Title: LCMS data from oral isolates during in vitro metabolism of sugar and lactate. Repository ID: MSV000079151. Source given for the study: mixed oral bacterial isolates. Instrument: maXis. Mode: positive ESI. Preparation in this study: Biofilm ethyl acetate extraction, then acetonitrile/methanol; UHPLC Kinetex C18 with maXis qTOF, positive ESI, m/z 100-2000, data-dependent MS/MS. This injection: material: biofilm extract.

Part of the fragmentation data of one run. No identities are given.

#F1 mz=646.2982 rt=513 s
mz_values = { 269.0882, 357.1216, 365.1278, 369.1508, 384.1398, 417.0585, 448.2247, 458.2525, 476.1886, 478.1832, 521.2183, 535.2363, 539.1016, 552.1643, 563.2371, 566.2545, 573.7283, 581.2423, 582.2482, 595.2537, 596.2738, 604.1867, 613.2648, 616.1624, 629.9922, 631.1603, 644.0092, 646.3026 };
intensity_values = { 92, 68, 73, 76, 73, 76, 125, 81, 74, 85, 142, 73, 70, 80, 72, 69, 88, 80, 82, 107, 85, 100, 94, 99, 111, 79, 999, 69 };

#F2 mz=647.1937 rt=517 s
mz_values = { 253.1236, 360.1405, 384.1672, 401.1741, 403.1724, 417.1562, 442.9184, 444.2010, 464.1765, 507.1899, 520.2052, 521.2151, 522.2147, 531.0823, 566.7094, 581.2389, 582.2407, 583.2404, 595.2483, 603.1651, 613.2672, 614.2722, 616.1477, 632.1627, 634.2756, 644.0104, 645.0189, 647.1880 };
intensity_values = { 143, 161, 165, 244, 152, 141, 143, 141, 141, 189, 163, 273, 242, 161, 163, 999, 555, 284, 158, 147, 718, 286, 145, 163, 150, 614, 489, 339 };

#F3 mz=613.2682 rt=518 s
mz_values = { 220.8951, 238.1411, 239.1249, 293.9148, 346.8724, 350.9094, 353.1723, 370.1647, 404.9268, 420.0592, 462.1589, 497.0064, 498.1483, 543.1439, 545.2880, 552.1830, 555.1650, 556.1685, 556.2216, 557.1616, 557.2959, 558.1667, 559.1777, 561.3210, 569.1849, 571.1562, 598.1874, 613.2720 };
intensity_values = { 52, 48, 50, 52, 60, 67, 49, 49, 56, 49, 55, 55, 87, 63, 50, 53, 154, 57, 60, 999, 57, 412, 91, 67, 53, 57, 49, 60 };

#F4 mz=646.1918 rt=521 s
mz_values = { 167.0462, 180.1040, 333.9482, 345.2436, 357.9307, 373.2036, 386.1855, 430.1616, 452.4558, 469.1548, 488.5333, 490.4134, 492.1955, 506.1826, 545.1567, 552.3608, 559.2061, 572.1660, 596.6871, 603.1741, 613.2558, 614.2652, 615.1699, 629.7027, 631.2068, 632.1584, 644.0104, 644.1979 };
intensity_values = { 80, 87, 79, 92, 92, 76, 180, 80, 82, 73, 89, 85, 90, 82, 79, 93, 75, 80, 77, 121, 82, 77, 76, 79, 82, 85, 999, 114 };

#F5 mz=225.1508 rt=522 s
mz_values = { 97.9687, 107.0850, 119.9550, 123.0447, 140.0444, 141.0566, 141.9609, 142.9776, 143.9263, 150.0912, 152.9796, 153.0559, 156.0396, 164.0708, 182.9732, 190.1382, 200.9546, 211.1698, 225.1473 };
intensity_values = { 87, 114, 90, 60, 72, 97, 119, 84, 82, 102, 82, 115, 99, 58, 90, 85, 102, 87, 999 };

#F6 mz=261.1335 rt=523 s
mz_values = { 129.0514, 129.9483, 131.0623, 149.0058, 176.0329, 183.0566, 186.1283, 186.9818, 189.0421, 189.9845, 197.1556, 203.1413, 220.0088, 221.9169, 222.1808, 238.9466, 258.9703, 259.1625, 261.1299 };
intensity_values = { 109, 116, 149, 99, 130, 116, 118, 97, 86, 149, 145, 250, 99, 53, 168, 80, 88, 128, 999 };

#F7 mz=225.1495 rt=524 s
mz_values = { 97.0235, 101.9540, 105.0334, 109.1003, 120.9335, 126.9529, 127.1122, 127.1481, 132.9648, 140.0444, 142.9824, 147.1145, 153.0510, 162.0099, 184.9978, 197.1528, 205.1117, 207.1290, 225.1483 };
intensity_values = { 81, 132, 110, 130, 122, 112, 149, 110, 130, 114, 126, 106, 92, 120, 94, 130, 120, 124, 999 };

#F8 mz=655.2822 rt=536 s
mz_values = { 127.8920, 162.0529, 199.1249, 290.1230, 328.9338, 343.1390, 358.8236, 370.1380, 373.1382, 376.2007, 388.1993, 399.9404, 400.9241, 436.9492, 452.1849, 482.0011, 505.4409, 508.1963, 557.1667, 614.1706, 616.0045, 616.1778, 616.3749, 617.1782, 622.7205, 625.2836, 626.8543, 652.6764 };
intensity_values = { 124, 110, 93, 98, 115, 96, 110, 98, 110, 117, 124, 112, 124, 112, 103, 112, 112, 98, 370, 165, 107, 999, 91, 298, 160, 126, 110, 114 };

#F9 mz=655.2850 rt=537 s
mz_values = { 271.1456, 285.1343, 286.1333, 287.1384, 325.1188, 327.1674, 331.2369, 358.1377, 415.2032, 437.1779, 451.2331, 456.7881, 498.1251, 506.0359, 545.9295, 557.1642, 565.2177, 569.1422, 575.3502, 576.9744, 581.8798, 584.0374, 613.1427, 614.1673, 614.2274, 616.1734, 617.1749, 625.2687 };
intensity_values = { 78, 92, 107, 81, 144, 84, 87, 75, 78, 87, 73, 87, 81, 120, 84, 166, 81, 105, 96, 96, 84, 80, 132, 135, 80, 999, 292, 130 };

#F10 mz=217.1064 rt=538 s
mz_values = { 101.9861, 109.0981, 109.9666, 133.9256, 174.9921, 186.9762, 187.1232, 200.1962, 210.8979, 217.1046 };
intensity_values = { 52, 57, 87, 57, 83, 108, 67, 112, 58, 999 };

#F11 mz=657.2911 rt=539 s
mz_values = { 172.1152, 279.1107, 283.1094, 283.1406, 284.1512, 325.1202, 339.1140, 343.2311, 344.1718, 357.1478, 404.1941, 445.1197, 459.0281, 476.2116, 504.3897, 525.8938, 529.0959, 564.1913, 583.1670, 605.6946, 611.8521, 614.1805, 616.1727, 617.1761, 618.1740, 631.1742, 644.1522, 654.6502 };
intensity_values = { 94, 98, 98, 162, 119, 121, 104, 106, 115, 124, 196, 100, 111, 128, 100, 138, 96, 109, 119, 111, 106, 194, 999, 319, 113, 106, 122, 104 };

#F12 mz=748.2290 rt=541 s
mz_values = { 130.1570, 253.0969, 278.1345, 284.1095, 295.1146, 297.1201, 329.1502, 343.1426, 386.1863, 400.1667, 416.1822, 434.2284, 449.2053, 479.2158, 480.8438, 509.2248, 510.1990, 566.1923, 581.2335, 582.2433, 583.2459, 596.2737, 598.1948, 622.2982, 644.0411, 650.7963, 746.2676, 748.2277 };
intensity_values = { 144, 164, 154, 146, 154, 193, 141, 151, 159, 141, 144, 180, 177, 144, 144, 141, 211, 144, 617, 999, 339, 170, 162, 164, 172, 175, 157, 660 };

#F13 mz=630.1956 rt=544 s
mz_values = { 135.0035, 261.0852, 296.6954, 338.1219, 346.9617, 365.1175, 383.9606, 395.1749, 415.1305, 420.9492, 453.0870, 456.4228, 480.8791, 490.1801, 498.1591, 499.1476, 510.1365, 512.1387, 537.9612, 546.1531, 553.6294, 555.1617, 556.9966, 557.1675, 558.1520, 571.1771, 573.1714, 630.1899 };
intensity_values = { 70, 89, 75, 97, 66, 69, 114, 70, 73, 69, 100, 94, 105, 75, 80, 70, 76, 92, 83, 83, 76, 115, 75, 325, 181, 176, 67, 999 };

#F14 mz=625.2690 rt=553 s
mz_values = { 186.9629, 212.9127, 245.9355, 267.9433, 274.9316, 289.9457, 290.9286, 331.9520, 332.9555, 334.9503, 351.9630, 393.9722, 394.9668, 395.9783, 396.9372, 413.9773, 415.9692, 475.9888, 477.9890, 539.9990, 541.0088, 558.0140, 565.2241, 593.2300, 594.2510, 622.0271, 623.0316, 625.2639 };
intensity_values = { 41, 32, 55, 28, 33, 47, 48, 32, 35, 31, 57, 76, 29, 40, 31, 90, 58, 106, 97, 148, 58, 86, 30, 35, 31, 999, 359, 219 };

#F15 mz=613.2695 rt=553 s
mz_values = { 141.0447, 142.0558, 177.1118, 263.9485, 264.2654, 269.1275, 295.1103, 297.1548, 299.0791, 301.2099, 326.2035, 342.2070, 347.1601, 464.6868, 489.1934, 498.1519, 542.1604, 543.1356, 555.1661, 557.1627, 558.1705, 571.1714, 590.6791, 590.9886, 595.2512, 595.9969, 598.1172, 610.2880 };
intensity_values = { 152, 130, 139, 119, 148, 123, 119, 125, 132, 121, 161, 116, 193, 155, 132, 282, 119, 123, 282, 999, 217, 179, 132, 123, 161, 139, 130, 130 };

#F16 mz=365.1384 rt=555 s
mz_values = { 151.1316, 163.1034, 167.9915, 182.0858, 184.0704, 193.1604, 194.9375, 209.1415, 221.9405, 230.9937, 234.9426, 253.9696, 268.0544, 288.3122, 296.9250, 299.9953, 312.8953, 313.0890, 323.1661, 331.3492, 332.0234, 339.2277, 347.1617, 349.2755, 350.3078, 351.2903, 363.2440, 365.1352 };
intensity_values = { 90, 92, 102, 152, 131, 117, 125, 106, 96, 121, 100, 108, 96, 96, 69, 152, 94, 117, 117, 108, 114, 90, 94, 114, 94, 106, 110, 999 };

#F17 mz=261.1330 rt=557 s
mz_values = { 118.9197, 119.0847, 136.9316, 151.0313, 154.9426, 172.9551, 187.9163, 198.9227, 212.9985, 214.9927, 219.9349, 220.9277, 222.1837, 230.2472, 231.2384, 239.0911, 241.2245, 256.9596, 259.1656, 259.2446, 259.2877 };
intensity_values = { 260, 281, 356, 274, 356, 472, 226, 438, 315, 198, 260, 349, 390, 315, 377, 370, 383, 452, 349, 664, 999 };

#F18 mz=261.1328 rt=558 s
mz_values = { 118.9192, 135.1122, 136.9308, 151.0338, 162.9459, 165.0434, 172.0109, 173.0121, 182.0107, 192.9531, 193.9967, 196.0617, 204.1381, 206.0762, 207.0989, 218.9591, 219.0799, 228.0992, 231.2488, 233.9950, 241.2353, 258.2470, 258.2822, 259.1465, 259.1689, 259.2502, 259.2826, 261.1324 };
intensity_values = { 86, 81, 131, 212, 99, 81, 109, 73, 99, 81, 91, 89, 75, 70, 88, 97, 78, 102, 70, 72, 75, 70, 89, 89, 70, 126, 86, 999 };

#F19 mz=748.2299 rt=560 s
mz_values = { 231.0937, 279.1210, 304.1219, 343.1249, 344.1717, 345.1887, 386.1851, 387.1917, 389.1765, 410.0653, 417.1605, 428.8997, 430.1712, 445.2084, 493.1632, 494.1891, 515.2038, 540.9241, 570.7153, 573.1569, 581.0693, 581.2343, 589.5771, 605.2398, 606.1018, 644.0351, 714.2899, 748.2265 };
intensity_values = { 113, 115, 124, 139, 234, 100, 999, 219, 117, 104, 100, 111, 122, 109, 115, 132, 100, 102, 113, 109, 104, 550, 135, 102, 120, 109, 126, 310 };

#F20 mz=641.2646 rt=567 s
mz_values = { 128.9926, 145.0482, 266.1646, 275.9314, 291.2256, 297.1136, 333.7226, 359.0271, 365.1315, 368.1458, 371.1839, 373.2765, 411.1458, 412.4947, 444.0791, 469.2495, 506.2419, 529.6384, 563.2275, 593.2092, 599.2175, 606.2213, 608.2318, 619.3528, 638.6987, 639.3747, 639.7033, 641.2606 };
intensity_values = { 240, 244, 283, 240, 270, 236, 304, 257, 266, 339, 249, 240, 249, 326, 283, 279, 240, 326, 244, 236, 244, 287, 253, 386, 261, 527, 484, 999 };

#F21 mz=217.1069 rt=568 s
mz_values = { 97.9942, 99.9902, 100.0101, 102.0886, 131.9798, 149.0130, 154.9550, 166.9845, 177.1250, 178.0586, 179.0372, 187.1178, 195.1292, 217.1049 };
intensity_values = { 67, 77, 105, 82, 99, 50, 94, 101, 74, 93, 113, 57, 134, 999 };

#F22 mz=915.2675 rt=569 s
mz_values = { 135.0034, 142.9395, 293.1681, 293.2124, 294.2397, 295.2390, 469.8663, 495.1404, 536.1760, 551.9960, 565.7905, 588.6685, 622.0402, 638.8497, 643.7838, 644.0126, 645.0166, 663.1305, 771.7878, 781.1028, 788.5193, 808.7377, 822.3551, 839.3233, 850.7955, 858.2188, 872.9738, 882.2418 };
intensity_values = { 62, 70, 66, 74, 999, 154, 56, 59, 91, 85, 90, 69, 59, 59, 78, 215, 90, 102, 85, 63, 60, 83, 81, 74, 62, 71, 63, 66 };

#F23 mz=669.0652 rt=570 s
mz_values = { 133.0830, 236.0604, 287.8359, 311.1973, 316.1530, 325.9519, 345.8613, 352.0923, 362.2244, 379.3144, 385.1429, 418.1688, 436.8992, 455.9930, 466.2840, 496.9399, 574.2910, 592.1987, 597.2510, 607.7144, 609.1773, 619.7888, 630.1874, 631.2012, 641.0850, 641.2576, 666.7142, 669.0604 };
intensity_values = { 134, 118, 178, 145, 123, 163, 149, 138, 154, 134, 156, 120, 136, 120, 152, 158, 123, 120, 138, 138, 129, 134, 999, 227, 163, 285, 120, 127 };

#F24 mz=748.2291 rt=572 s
mz_values = { 161.0714, 184.0739, 208.1154, 253.0936, 255.1172, 295.1046, 297.1235, 302.9117, 314.1711, 374.1423, 386.1857, 387.1862, 400.1616, 403.1927, 463.2115, 497.0555, 519.2553, 521.2120, 535.2284, 537.2559, 563.2370, 567.2134, 581.2352, 582.2418, 583.2491, 686.4141, 726.8812, 748.2214 };
intensity_values = { 118, 181, 116, 102, 102, 306, 247, 115, 111, 115, 353, 238, 115, 197, 143, 113, 107, 158, 136, 143, 150, 111, 999, 372, 222, 116, 109, 306 };

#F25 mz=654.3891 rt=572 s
mz_values = { 144.0720, 177.1119, 179.0985, 241.1234, 267.1689, 293.8467, 298.1781, 331.1863, 331.8576, 371.2186, 372.0358, 434.2660, 540.7157, 600.6606, 610.0030, 610.6797, 615.7427, 616.1714, 617.1876, 625.0320, 625.3655, 629.6541, 631.6920, 639.7003, 639.7456, 652.0355, 652.3816, 654.3799 };
intensity_values = { 114, 112, 168, 112, 145, 132, 117, 139, 117, 114, 146, 121, 112, 121, 116, 146, 114, 621, 175, 137, 210, 130, 121, 121, 163, 211, 145, 999 };

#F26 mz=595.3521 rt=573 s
mz_values = { 188.1017, 210.1155, 226.1186, 250.7954, 253.1378, 254.1439, 262.1506, 289.1881, 297.1181, 299.1375, 347.1506, 357.2119, 361.8875, 390.0602, 461.2403, 509.2151, 523.2418, 557.0153, 565.9965, 567.2238, 568.2298, 570.3253, 576.8073, 580.4312, 582.2427, 590.2439, 593.3469, 593.7000 };
intensity_values = { 271, 318, 604, 263, 267, 275, 302, 263, 596, 333, 349, 302, 259, 263, 387, 376, 376, 256, 716, 999, 623, 275, 291, 271, 910, 287, 759, 426 };

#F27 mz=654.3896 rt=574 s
mz_values = { 133.0863, 149.0907, 155.0987, 177.1118, 207.7852, 277.0963, 291.2527, 298.6765, 300.8507, 301.8456, 313.2157, 323.8390, 344.1461, 399.1010, 479.2479, 490.1973, 515.8154, 529.1164, 529.3178, 610.0112, 614.1852, 616.1758, 617.1767, 624.6985, 625.0426, 630.7017, 644.1927, 652.0458 };
intensity_values = { 300, 371, 295, 466, 342, 523, 414, 362, 342, 362, 300, 333, 295, 309, 362, 452, 338, 309, 319, 328, 380, 999, 342, 323, 328, 371, 362, 480 };

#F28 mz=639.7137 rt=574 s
mz_values = { 124.0811, 166.0932, 177.1109, 183.7762, 199.1242, 221.1377, 253.0981, 272.8260, 276.1463, 287.1700, 298.1739, 337.0977, 365.1350, 366.1409, 405.9085, 494.2152, 525.3081, 529.5147, 549.2220, 574.0048, 610.0018, 610.0311, 611.0255, 623.6649, 626.7096, 637.7000, 638.0490, 639.7111 };
intensity_values = { 110, 118, 132, 133, 132, 143, 140, 130, 118, 177, 113, 127, 310, 218, 115, 115, 113, 112, 113, 115, 113, 193, 135, 118, 122, 192, 155, 999 };

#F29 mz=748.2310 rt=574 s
mz_values = { 129.0559, 221.1378, 225.0943, 253.0943, 297.1221, 344.1774, 345.1841, 359.1870, 365.1436, 365.7288, 371.1594, 386.1848, 387.1850, 403.1872, 408.1811, 430.1669, 463.2070, 493.0700, 519.2336, 535.2316, 581.2371, 582.0095, 582.2449, 583.2535, 657.6734, 727.7611, 732.1863, 748.2339 };
intensity_values = { 93, 100, 93, 305, 212, 536, 116, 142, 135, 103, 145, 568, 222, 167, 90, 197, 187, 94, 102, 154, 999, 87, 511, 122, 86, 97, 97, 364 };

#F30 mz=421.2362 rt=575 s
mz_values = { 109.0669, 133.0611, 141.0825, 146.9835, 149.0226, 164.9129, 179.9997, 184.0703, 186.9952, 204.9577, 221.0532, 240.2309, 256.9627, 281.1292, 321.1382, 325.0864, 330.0354, 337.1013, 345.1361, 356.9936, 360.8658, 362.1599, 376.1194, 391.0805, 398.6954, 402.2559, 419.2682, 421.2304 };
intensity_values = { 66, 67, 62, 84, 69, 74, 83, 67, 69, 75, 114, 86, 67, 65, 128, 67, 74, 67, 87, 74, 69, 83, 77, 77, 73, 64, 82, 999 };

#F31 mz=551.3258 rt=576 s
mz_values = { 133.0852, 182.0669, 187.0932, 196.1033, 199.1304, 243.1454, 247.0556, 265.1654, 270.1436, 272.8260, 287.1407, 287.1643, 289.1845, 307.1694, 324.2043, 331.1100, 367.2145, 446.1028, 453.2390, 468.9218, 493.5737, 515.6843, 521.9766, 522.6357, 529.8032, 542.9713, 549.6426, 551.3204 };
intensity_values = { 448, 186, 186, 189, 180, 186, 203, 195, 189, 209, 206, 221, 230, 186, 186, 192, 195, 200, 206, 200, 221, 221, 206, 198, 183, 248, 256, 999 };

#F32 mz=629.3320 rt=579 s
mz_values = { 124.0814, 185.0927, 212.1312, 248.1301, 258.1513, 291.2336, 295.1106, 482.5523, 502.5507, 551.2161, 560.6619, 571.1790, 573.8482, 581.0023, 581.3671, 585.9755, 595.3458, 595.6888, 601.0222, 602.0325, 602.7010, 603.0215, 610.0241, 610.6937, 625.3312, 627.3224, 627.4182, 629.3268 };
intensity_values = { 132, 124, 115, 146, 130, 215, 117, 120, 134, 122, 120, 268, 118, 187, 117, 118, 199, 187, 134, 204, 141, 156, 216, 151, 132, 196, 134, 999 };

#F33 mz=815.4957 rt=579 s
mz_values = { 117.0930, 135.0036, 165.0896, 177.1093, 184.0740, 184.1004, 196.1037, 199.1224, 207.1349, 247.2038, 263.1540, 424.3168, 428.7640, 443.2122, 462.9044, 472.9002, 528.4720, 556.6262, 699.2488, 713.2802, 771.4651, 771.9629, 772.4661, 782.9921, 804.9797, 813.5176, 813.6928, 815.4858 };
intensity_values = { 57, 53, 54, 54, 265, 63, 74, 55, 57, 55, 62, 53, 62, 53, 58, 58, 59, 60, 64, 57, 88, 148, 112, 63, 64, 78, 93, 999 };

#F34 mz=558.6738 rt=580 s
mz_values = { 133.0904, 165.0871, 179.0348, 191.1276, 199.1350, 204.7843, 209.1246, 251.0809, 254.1389, 276.1501, 311.2048, 320.1861, 347.2063, 384.1131, 427.7467, 495.2768, 512.2562, 521.9545, 536.6506, 536.9830, 537.3159, 538.3033, 547.2844, 555.9500, 556.2837, 556.6235, 556.9517, 556.9805 };
intensity_values = { 164, 332, 137, 166, 150, 137, 135, 139, 156, 193, 135, 156, 147, 172, 145, 137, 154, 164, 999, 536, 239, 141, 145, 698, 401, 314, 289, 154 };

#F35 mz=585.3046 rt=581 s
mz_values = { 131.0704, 144.0744, 177.1103, 233.0697, 250.8019, 254.1538, 280.1427, 296.9184, 377.2323, 404.9111, 452.2276, 517.3041, 536.9890, 537.3199, 551.9880, 552.3051, 556.9534, 557.0062, 557.3350, 559.2866, 562.2792, 565.9235, 566.0023, 566.3350, 582.6371, 583.2866, 583.6254, 585.2975 };
intensity_values = { 139, 141, 141, 160, 133, 172, 160, 139, 139, 129, 145, 193, 135, 158, 307, 149, 131, 151, 137, 149, 149, 151, 203, 232, 180, 274, 369, 999 };

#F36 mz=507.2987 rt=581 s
mz_values = { 133.0874, 144.0744, 145.0531, 155.1039, 177.1120, 188.1050, 197.7681, 204.1012, 226.1195, 274.1329, 292.1606, 311.2011, 315.1889, 363.1837, 410.0856, 421.3210, 443.7861, 477.9323, 478.1990, 478.2796, 482.2418, 487.5400, 491.2515, 493.7469, 493.9945, 501.0210, 505.2917, 507.2951 };
intensity_values = { 85, 77, 76, 66, 113, 73, 84, 65, 68, 67, 75, 128, 65, 70, 73, 77, 75, 73, 65, 82, 76, 67, 116, 72, 73, 77, 148, 999 };

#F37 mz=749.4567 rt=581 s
mz_values = { 102.0687, 129.0547, 133.0855, 147.1169, 150.1010, 177.0802, 177.1111, 261.9478, 296.1815, 337.2698, 344.1737, 386.1841, 387.1865, 388.1741, 522.6546, 573.2141, 581.2430, 582.2524, 613.3996, 622.1102, 698.2646, 705.9323, 712.8705, 713.3726, 714.5507, 718.6368, 746.9556, 747.4696 };
intensity_values = { 148, 145, 281, 150, 138, 141, 155, 141, 175, 152, 290, 805, 431, 143, 138, 148, 999, 415, 148, 166, 141, 272, 203, 145, 148, 150, 212, 217 };

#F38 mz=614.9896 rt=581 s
mz_values = { 139.0524, 147.0832, 166.0909, 193.1191, 196.1175, 232.1296, 240.1141, 323.8503, 365.1346, 393.2310, 468.9612, 524.6083, 551.6552, 557.1553, 558.1675, 573.3388, 577.9362, 585.9441, 585.9971, 586.3375, 590.6021, 594.2787, 595.3480, 596.0168, 600.6658, 612.9761, 613.0448, 614.9868 };
intensity_values = { 340, 259, 291, 291, 255, 263, 287, 307, 461, 267, 271, 263, 259, 712, 769, 307, 291, 279, 283, 283, 263, 332, 267, 283, 312, 307, 316, 999 };

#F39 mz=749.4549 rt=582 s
mz_values = { 133.0857, 146.0927, 155.1013, 159.1048, 221.1433, 365.1521, 371.1687, 378.2339, 384.7330, 386.1845, 387.1930, 412.1796, 508.3264, 581.2363, 582.2399, 595.6812, 621.8864, 655.3127, 705.4075, 705.9233, 705.9685, 706.4207, 706.9435, 733.0754, 746.3690, 746.9635, 747.4699, 749.4459 };
intensity_values = { 76, 51, 48, 51, 47, 62, 48, 48, 48, 341, 167, 58, 50, 161, 80, 48, 47, 49, 47, 95, 56, 91, 77, 54, 89, 69, 57, 999 };

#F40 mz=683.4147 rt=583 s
mz_values = { 133.0834, 163.0856, 177.1124, 244.1552, 247.2005, 271.1489, 291.2340, 353.2161, 365.1324, 366.1348, 370.1418, 394.3156, 463.2978, 540.5212, 541.2942, 559.9641, 588.1907, 630.5869, 639.3856, 639.8808, 646.3314, 655.0376, 655.2717, 656.2543, 659.0284, 680.9170, 680.9968, 683.4067 };
intensity_values = { 148, 65, 70, 83, 77, 74, 95, 75, 114, 104, 70, 106, 89, 73, 70, 68, 68, 73, 133, 109, 109, 69, 90, 66, 68, 75, 92, 999 };

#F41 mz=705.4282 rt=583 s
mz_values = { 102.0686, 130.9620, 131.0737, 134.0939, 184.0738, 192.0088, 221.1378, 247.2185, 265.1616, 281.1680, 365.1376, 366.1397, 405.7322, 463.2807, 561.1609, 564.5466, 635.4289, 644.0120, 659.9417, 661.9027, 662.9257, 669.3823, 683.3828, 700.6327, 702.4249, 702.9296, 703.3661, 705.4213 };
intensity_values = { 96, 41, 46, 46, 64, 41, 60, 51, 53, 50, 313, 123, 54, 40, 40, 97, 40, 95, 51, 40, 40, 51, 43, 44, 64, 67, 80, 999 };

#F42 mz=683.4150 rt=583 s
mz_values = { 133.0863, 144.0744, 147.0806, 171.0986, 177.1073, 221.1386, 267.2697, 341.2099, 359.9215, 365.1306, 439.9371, 441.2613, 505.2574, 534.5368, 562.9019, 566.6761, 603.2582, 614.9824, 620.8695, 647.3285, 654.4011, 655.2812, 656.1650, 659.3427, 669.0888, 680.9379, 681.4402, 683.4062 };
intensity_values = { 134, 89, 111, 98, 97, 97, 85, 116, 88, 194, 85, 93, 98, 89, 86, 90, 85, 89, 89, 94, 103, 88, 105, 89, 86, 332, 88, 999 };

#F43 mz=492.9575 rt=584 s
mz_values = { 124.0856, 133.0864, 182.0160, 193.0802, 270.3139, 284.1372, 304.1599, 311.2114, 338.9603, 355.2290, 356.7306, 364.1056, 370.1495, 387.7995, 400.2430, 411.8807, 414.2631, 429.8273, 433.5156, 438.1898, 466.8558, 467.8970, 468.9351, 472.1080, 477.7331, 490.9508, 491.1232, 491.2869 };
intensity_values = { 999, 647, 717, 823, 599, 776, 576, 576, 611, 729, 799, 823, 834, 894, 564, 576, 705, 870, 658, 588, 611, 705, 576, 682, 811, 740, 635, 740 };

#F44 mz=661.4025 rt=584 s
mz_values = { 102.0706, 166.0866, 167.0951, 199.1277, 202.1072, 243.1518, 292.2319, 309.2029, 362.9087, 366.2544, 391.3662, 392.1856, 459.9029, 517.2857, 558.1619, 600.3046, 602.2957, 603.3071, 615.1650, 617.1781, 617.8846, 624.3058, 639.3748, 658.6743, 659.0244, 659.6545, 659.7678, 661.3944 };
intensity_values = { 63, 75, 62, 59, 62, 66, 82, 63, 80, 60, 69, 60, 61, 77, 67, 65, 62, 62, 62, 146, 72, 90, 78, 101, 69, 83, 67, 999 };

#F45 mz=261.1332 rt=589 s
mz_values = { 130.9892, 141.9609, 157.0505, 163.9865, 172.1022, 175.9061, 182.0589, 196.9990, 199.0743, 203.1412, 206.0676, 212.9259, 218.9355, 219.0150, 219.1151, 246.9618, 259.0630, 259.2777, 261.1309 };
intensity_values = { 80, 103, 106, 80, 62, 71, 67, 42, 64, 70, 74, 68, 113, 65, 87, 71, 43, 206, 999 };

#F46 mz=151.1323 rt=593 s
mz_values = { 91.0557, 93.0695, 94.0678, 95.0731, 106.0649, 107.0741, 110.0064, 115.0513, 117.0692, 118.0624, 119.0738, 120.0805, 121.0813, 122.0954, 134.0961, 135.0451, 135.1043, 136.1073, 137.1136, 147.9968, 148.1107, 149.0227, 149.1236, 151.1309 };
intensity_values = { 13, 12, 11, 13, 11, 11, 11, 12, 21, 11, 19, 122, 11, 12, 250, 13, 999, 104, 11, 15, 20, 13, 19, 112 };

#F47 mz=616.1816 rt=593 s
mz_values = { 177.1172, 207.0573, 219.1270, 221.1378, 309.9663, 315.0076, 339.1912, 362.2377, 426.6521, 435.2121, 498.1516, 499.1297, 500.3487, 513.2020, 515.2418, 522.1858, 531.1558, 540.0958, 540.6185, 545.5114, 557.1588, 558.1596, 559.1681, 561.3119, 566.9605, 613.2563, 614.6519, 616.1732 };
intensity_values = { 99, 142, 94, 112, 110, 116, 110, 112, 94, 95, 120, 157, 101, 99, 101, 97, 140, 95, 97, 129, 554, 331, 176, 109, 144, 95, 219, 999 };

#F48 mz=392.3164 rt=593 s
mz_values = { 108.0799, 143.0847, 149.0276, 238.0061, 247.9278, 248.0628, 288.0386, 289.7570, 290.0857, 295.1890, 304.9622, 306.9673, 308.9965, 310.0995, 310.2747, 319.1432, 324.9216, 348.0152, 348.9967, 349.1261, 350.0272, 360.0084, 371.0346, 387.0044, 390.2657, 390.3052, 392.3114 };
intensity_values = { 91, 80, 73, 91, 70, 100, 70, 86, 79, 63, 59, 62, 76, 82, 82, 83, 58, 62, 75, 61, 69, 73, 69, 69, 73, 156, 999 };

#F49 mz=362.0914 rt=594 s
mz_values = { 151.1219, 156.9960, 157.0256, 172.1148, 173.1158, 174.1133, 176.9556, 208.8510, 228.0856, 229.0018, 230.8063, 230.9454, 259.0472, 263.9905, 286.9217, 297.9229, 301.1385, 307.9793, 310.9868, 311.9632, 321.0160, 321.2086, 322.9695, 323.2055, 332.0598, 337.1015, 337.2221, 362.0861 };
intensity_values = { 99, 229, 145, 321, 229, 147, 106, 169, 227, 128, 106, 84, 99, 138, 101, 123, 444, 94, 166, 123, 118, 97, 92, 99, 89, 109, 89, 999 };

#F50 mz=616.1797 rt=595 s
mz_values = { 150.0546, 201.1379, 287.1880, 301.1408, 302.1466, 337.2805, 351.2153, 410.1014, 415.8118, 468.1119, 489.5984, 496.9977, 497.2728, 498.1526, 499.1486, 503.3446, 509.2422, 526.1178, 553.4653, 556.1655, 557.1611, 558.1719, 590.3019, 601.8366, 613.6506, 614.1863, 614.5383, 616.1776 };
intensity_values = { 79, 93, 91, 93, 79, 79, 80, 99, 83, 80, 118, 83, 97, 115, 102, 110, 80, 88, 101, 138, 322, 207, 97, 99, 107, 94, 110, 999 };

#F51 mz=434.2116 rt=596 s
mz_values = { 130.9985, 137.1439, 145.0914, 225.9372, 233.0643, 240.1077, 244.9176, 256.9406, 273.1319, 277.0997, 329.1234, 330.1203, 333.1122, 344.1411, 345.1417, 346.1501, 358.1544, 360.1746, 368.9176, 375.2032, 383.2043, 386.1500, 391.0198, 404.1628, 405.1667, 417.1724, 419.1746, 434.2059 };
intensity_values = { 117, 104, 126, 141, 145, 132, 100, 145, 139, 109, 113, 124, 128, 384, 161, 206, 334, 128, 126, 165, 150, 213, 135, 367, 237, 109, 117, 999 };
